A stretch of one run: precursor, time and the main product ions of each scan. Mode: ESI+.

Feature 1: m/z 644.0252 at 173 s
{122.9140, 159} | {149.0594, 855} | {150.0629, 207} | {169.1107, 207} | {187.1195, 172} | {221.1134, 186} | {223.1195, 165} | {225.0867, 193} | {263.0831, 179} | {269.0035, 159} | {276.1786, 159} | {302.0991, 165} | {318.9335, 193} | {336.1684, 186} | {337.1075, 269} | {338.0760, 234} | {349.1484, 221} | {365.1433, 317} | {378.1079, 193} | {405.0506, 228} | {516.2507, 200} | {543.0627, 172} | {551.9276, 290} | {583.2684, 214} | {602.0170, 1000} | {603.0107, 317} | {637.5933, 283} | {641.0068, 931}

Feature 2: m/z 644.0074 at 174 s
{95.1064, 83} | {134.9964, 90} | {149.0600, 227} | {150.0719, 88} | {188.0022, 73} | {197.0148, 66} | {215.0282, 120} | {225.9861, 68} | {269.0290, 68} | {285.0591, 110} | {290.1959, 83} | {314.1687, 66} | {315.1118, 93} | {373.9691, 71} | {427.1067, 68} | {439.8315, 76} | {474.0829, 66} | {490.0234, 83} | {585.8010, 88} | {593.8542, 68} | {599.0182, 78} | {602.0222, 315} | {630.2285, 68} | {631.5103, 85} | {640.9974, 168} | {641.6326, 66} | {642.0013, 124} | {644.0099, 1000}

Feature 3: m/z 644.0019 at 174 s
{149.0570, 1000} | {150.0641, 394} | {158.0981, 200} | {247.9277, 344} | {261.0417, 188} | {263.1384, 200} | {278.0253, 269} | {285.9843, 206} | {296.8612, 219} | {315.1241, 381} | {318.6774, 275} | {321.0877, 181} | {329.1096, 225} | {329.1387, 231} | {334.0873, 263} | {335.1508, 244} | {337.0984, 213} | {366.1139, 194} | {385.3579, 188} | {400.7380, 219} | {407.0538, 231} | {492.1542, 200} | {521.9716, 231} | {578.2363, 213} | {602.0206, 425} | {603.0341, 181} | {628.0387, 194} | {641.0020, 912}

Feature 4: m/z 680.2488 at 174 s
{337.1044, 608} | {338.1086, 128} | {365.1351, 1000} | {366.1380, 267} | {367.1421, 80}

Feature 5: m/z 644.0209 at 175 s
{138.0570, 222} | {149.0557, 521} | {160.0712, 214} | {191.9625, 367} | {203.1277, 248} | {215.0217, 445} | {219.1314, 222} | {226.0667, 248} | {229.1592, 248} | {230.9091, 231} | {230.9847, 239} | {265.0002, 265} | {280.9957, 239} | {307.2372, 231} | {315.1225, 359} | {334.0922, 615} | {349.0459, 265} | {421.2080, 222} | {521.0518, 316} | {530.9436, 222} | {551.1292, 222} | {561.5067, 265} | {569.7318, 239} | {579.9491, 239} | {583.0224, 350} | {602.0271, 1000} | {633.7975, 231} | {640.9882, 470}

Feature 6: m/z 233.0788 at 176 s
{84.9584, 69} | {99.9861, 98} | {101.0590, 75} | {109.0643, 95} | {145.0336, 78} | {149.0120, 75} | {155.9724, 75} | {164.0661, 69} | {166.0552, 88} | {173.0690, 72} | {173.1044, 65} | {179.0002, 52} | {187.0878, 62} | {192.9066, 101} | {197.0847, 91} | {204.0376, 167} | {209.0606, 98} | {210.9512, 52} | {211.9176, 127} | {215.0238, 212} | {221.1078, 78} | {233.0814, 1000}

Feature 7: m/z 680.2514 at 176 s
{337.1043, 457} | {338.1031, 104} | {365.1360, 1000} | {366.1390, 284}

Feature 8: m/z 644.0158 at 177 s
{87.1000, 51} | {97.0053, 56} | {102.0606, 54} | {141.1006, 70} | {282.0710, 50} | {290.9313, 43} | {315.1707, 61} | {337.1055, 58} | {387.0494, 48} | {399.6715, 64} | {431.1570, 51} | {436.9684, 58} | {499.8639, 53} | {506.7366, 45} | {513.5141, 56} | {531.0675, 46} | {535.9615, 46} | {544.0170, 45} | {579.0344, 46} | {602.0251, 96} | {603.0358, 54} | {612.2032, 62} | {626.2746, 45} | {641.0037, 226} | {641.2792, 64} | {641.5168, 54} | {642.3228, 45} | {644.0109, 1000}

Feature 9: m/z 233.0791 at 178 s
{84.8727, 77} | {105.0353, 109} | {119.9912, 65} | {135.9475, 56} | {141.0237, 98} | {150.0441, 53} | {160.9939, 86} | {168.9951, 95} | {178.9992, 68} | {191.0234, 71} | {191.0494, 109} | {193.1166, 74} | {197.0094, 59} | {205.9997, 56} | {209.0679, 142} | {211.9380, 47} | {212.0181, 71} | {215.0203, 130} | {217.0657, 65} | {218.0667, 50} | {233.0823, 1000}

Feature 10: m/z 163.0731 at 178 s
{74.9302, 75} | {105.0330, 814} | {118.9483, 54} | {134.9935, 73} | {163.0751, 1000}

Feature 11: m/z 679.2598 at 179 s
{337.1053, 488} | {338.1056, 103} | {339.1077, 41} | {365.1350, 1000} | {366.1378, 208}

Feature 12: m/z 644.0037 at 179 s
{145.0256, 91} | {149.0589, 217} | {169.1049, 85} | {251.0765, 85} | {265.0612, 94} | {267.0578, 88} | {269.1721, 106} | {282.0860, 164} | {285.9451, 85} | {316.1306, 94} | {329.1414, 103} | {334.0981, 287} | {337.0983, 106} | {347.0560, 100} | {411.9908, 100} | {432.1945, 100} | {465.8554, 94} | {472.1669, 91} | {487.2581, 94} | {492.0508, 88} | {530.2542, 123} | {542.0098, 91} | {602.0231, 255} | {641.0034, 534} | {641.2613, 88} | {641.3152, 88} | {641.5332, 123} | {644.0099, 1000}

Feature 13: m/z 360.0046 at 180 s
{80.9503, 63} | {91.0533, 40} | {105.0319, 242} | {115.0388, 40} | {147.1136, 49} | {152.0921, 42} | {159.8219, 88} | {163.0749, 1000} | {164.0777, 186} | {167.1074, 49} | {170.0552, 40} | {194.0651, 65} | {196.0007, 40} | {199.0636, 46} | {199.1822, 46} | {214.0786, 46} | {227.1714, 58} | {232.0324, 46} | {232.8951, 44} | {235.0713, 54} | {240.9800, 46} | {248.2839, 53} | {254.2215, 67} | {266.0354, 47} | {297.0641, 56} | {318.1055, 67} | {339.2169, 42} | {351.1788, 42}

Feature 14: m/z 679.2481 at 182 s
{337.1028, 532} | {338.1062, 100} | {365.1353, 1000} | {366.1362, 229}

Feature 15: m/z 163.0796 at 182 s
{91.0525, 153} | {105.0319, 1000} | {106.0391, 220} | {115.0018, 108} | {151.0414, 90} | {160.0669, 144}

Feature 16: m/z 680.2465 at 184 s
{337.1037, 577} | {338.1096, 95} | {365.1352, 1000} | {366.1397, 198}

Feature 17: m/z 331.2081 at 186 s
{105.0328, 111} | {149.0591, 1000} | {150.0614, 70} | {331.2069, 174}

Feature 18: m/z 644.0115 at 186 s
{147.9931, 46} | {149.0599, 90} | {191.0236, 46} | {282.1245, 43} | {306.0325, 49} | {315.1211, 41} | {331.9548, 59} | {334.1059, 51} | {334.1513, 43} | {337.1015, 97} | {348.0128, 57} | {365.2154, 40} | {389.0462, 76} | {450.0095, 46} | {456.9869, 57} | {516.9879, 40} | {525.6406, 48} | {534.0134, 40} | {560.6846, 41} | {601.9629, 51} | {602.0274, 56} | {603.1363, 73} | {622.2606, 48} | {637.9675, 40} | {641.0034, 125} | {641.2623, 40} | {641.3577, 83} | {644.0109, 1000}

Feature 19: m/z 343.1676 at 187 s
{105.0327, 327} | {163.0760, 1000} | {164.0759, 139} | {164.0966, 56} | {165.0793, 72} | {175.0228, 42} | {295.1130, 40} | {299.0543, 40} | {318.9398, 43} | {339.0013, 71}

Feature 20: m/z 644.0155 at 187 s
{116.0700, 70} | {119.0467, 62} | {142.0874, 54} | {149.0624, 90} | {153.1286, 70} | {158.1150, 60} | {170.0590, 74} | {181.0880, 58} | {181.8921, 56} | {250.9327, 58} | {269.9680, 60} | {274.0604, 62} | {277.0950, 68} | {290.9229, 56} | {333.1568, 98} | {336.0830, 58} | {337.0955, 74} | {365.1474, 54} | {398.0956, 60} | {544.5359, 88} | {563.9178, 54} | {602.0184, 130} | {603.0118, 56} | {637.0718, 72} | {640.9512, 56} | {641.0050, 82} | {641.5058, 74} | {644.0150, 1000}

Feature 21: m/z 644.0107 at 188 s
{149.0596, 357} | {169.0950, 60} | {187.9031, 56} | {192.9944, 54} | {205.9823, 73} | {247.9319, 91} | {248.9798, 58} | {265.9426, 54} | {290.0026, 62} | {309.1096, 58} | {327.1574, 54} | {337.1177, 62} | {406.9664, 58} | {412.9686, 60} | {441.9432, 83} | {447.9934, 54} | {456.0968, 62} | {486.6852, 56} | {542.0323, 83} | {543.9652, 65} | {586.3323, 62} | {602.0233, 65} | {617.9014, 54} | {623.0459, 71} | {640.9999, 284} | {641.5134, 81} | {642.3156, 67} | {644.0059, 1000}

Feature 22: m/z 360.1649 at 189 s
{95.0482, 53} | {105.0332, 122} | {106.0370, 62} | {108.0810, 56} | {112.0872, 67} | {149.0616, 47} | {156.1073, 58} | {159.0932, 40} | {163.0519, 131} | {163.0753, 1000} | {164.0786, 189} | {171.0962, 42} | {187.0280, 49} | {197.0096, 71} | {215.1808, 49} | {225.1482, 53} | {239.0873, 51} | {243.9334, 58} | {244.9824, 47} | {249.0786, 71} | {256.8843, 62} | {284.1701, 47} | {289.0082, 56} | {292.0217, 51} | {314.1371, 42} | {320.8871, 56} | {327.0913, 44} | {349.0131, 60}

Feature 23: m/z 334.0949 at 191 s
{105.0330, 56} | {149.0591, 1000} | {150.0618, 114} | {332.2208, 56}

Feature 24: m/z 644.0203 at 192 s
{115.1041, 176} | {149.0591, 965} | {150.0558, 182} | {169.1016, 200} | {172.0595, 282} | {174.9222, 212} | {201.1298, 171} | {215.0018, 194} | {300.9892, 253} | {313.9191, 218} | {314.1490, 188} | {315.1276, 465} | {334.1008, 341} | {337.1036, 271} | {371.0752, 188} | {429.8806, 171} | {437.0350, 206} | {437.0782, 265} | {480.0600, 235} | {541.9912, 247} | {582.0151, 218} | {583.8200, 182} | {602.0146, 324} | {610.8008, 194} | {640.9989, 1000} | {641.3608, 376} | {641.4034, 235} | {642.0147, 300}

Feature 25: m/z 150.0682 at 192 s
{99.0009, 46} | {105.0328, 1000} | {122.0153, 43} | {139.0168, 57} | {146.0259, 55} | {146.0465, 68}

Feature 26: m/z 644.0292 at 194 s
{149.0584, 540} | {150.0634, 194} | {158.9941, 237} | {215.0249, 223} | {227.0479, 259} | {231.0439, 259} | {268.9776, 202} | {298.1304, 216} | {315.1392, 230} | {332.1547, 612} | {337.1051, 288} | {339.1058, 259} | {358.3908, 194} | {370.2155, 194} | {406.1647, 245} | {409.1112, 223} | {409.2020, 273} | {461.0605, 237} | {461.1139, 259} | {483.5225, 216} | {503.1525, 202} | {529.9611, 223} | {535.0027, 259} | {596.5609, 194} | {602.0189, 590} | {629.7921, 223} | {641.0094, 1000} | {641.5126, 295}

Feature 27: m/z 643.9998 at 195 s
{133.0885, 250} | {145.0201, 342} | {149.0636, 483} | {159.0659, 242} | {161.0965, 242} | {179.0002, 475} | {181.0495, 250} | {234.0199, 317} | {243.1066, 225} | {247.1730, 283} | {317.1311, 283} | {337.1098, 375} | {354.0675, 242} | {365.1378, 242} | {374.9482, 250} | {386.9595, 242} | {393.9677, 417} | {437.7392, 242} | {443.0203, 250} | {477.1055, 250} | {477.9674, 342} | {499.0488, 375} | {517.9993, 242} | {523.4488, 283} | {550.9574, 300} | {602.0227, 1000} | {641.0075, 375} | {641.3329, 325}

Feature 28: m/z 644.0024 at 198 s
{86.0950, 45} | {149.0591, 224} | {150.0662, 71} | {195.0739, 59} | {208.0617, 76} | {215.0300, 94} | {260.9830, 45} | {281.0403, 89} | {285.0583, 47} | {311.9922, 49} | {334.1012, 45} | {365.1379, 54} | {396.9550, 54} | {421.8599, 57} | {431.1972, 50} | {443.0271, 44} | {455.9807, 64} | {473.0436, 50} | {487.5555, 54} | {488.5734, 71} | {498.0157, 61} | {543.1528, 44} | {562.0072, 67} | {601.7983, 54} | {602.0246, 67} | {641.0007, 239} | {641.5118, 44} | {644.0112, 1000}

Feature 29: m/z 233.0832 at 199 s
{105.0331, 466} | {144.9862, 274} | {146.9969, 411} | {156.0190, 329} | {159.1072, 329} | {163.9730, 301} | {170.0742, 342} | {178.0314, 493} | {179.9301, 315} | {189.0017, 315} | {190.0981, 356} | {191.0921, 342} | {196.9996, 425} | {201.0119, 274} | {209.0699, 1000} | {210.9528, 356} | {211.0168, 301} | {214.1305, 439} | {215.0170, 260} | {217.1029, 274} | {221.0105, 219} | {229.9696, 342} | {230.0872, 836}

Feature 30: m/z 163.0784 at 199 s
{104.9973, 44} | {105.0329, 1000} | {122.0368, 76} | {132.0138, 65} | {136.9294, 62} | {137.0523, 70} | {139.9753, 49} | {148.0324, 49} | {151.0493, 73} | {163.0759, 630}

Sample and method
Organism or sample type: Homo sapiens
Instrument: impact
Sample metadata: extract: ethanol-water (9:1); clinical group: healthy; time: day 12; method: C18 reverse phase, ESI positive, Maxis Impact HD; material: feces
Project: Malawi Legume Study
Tags: Stool, metabolomics
MassIVE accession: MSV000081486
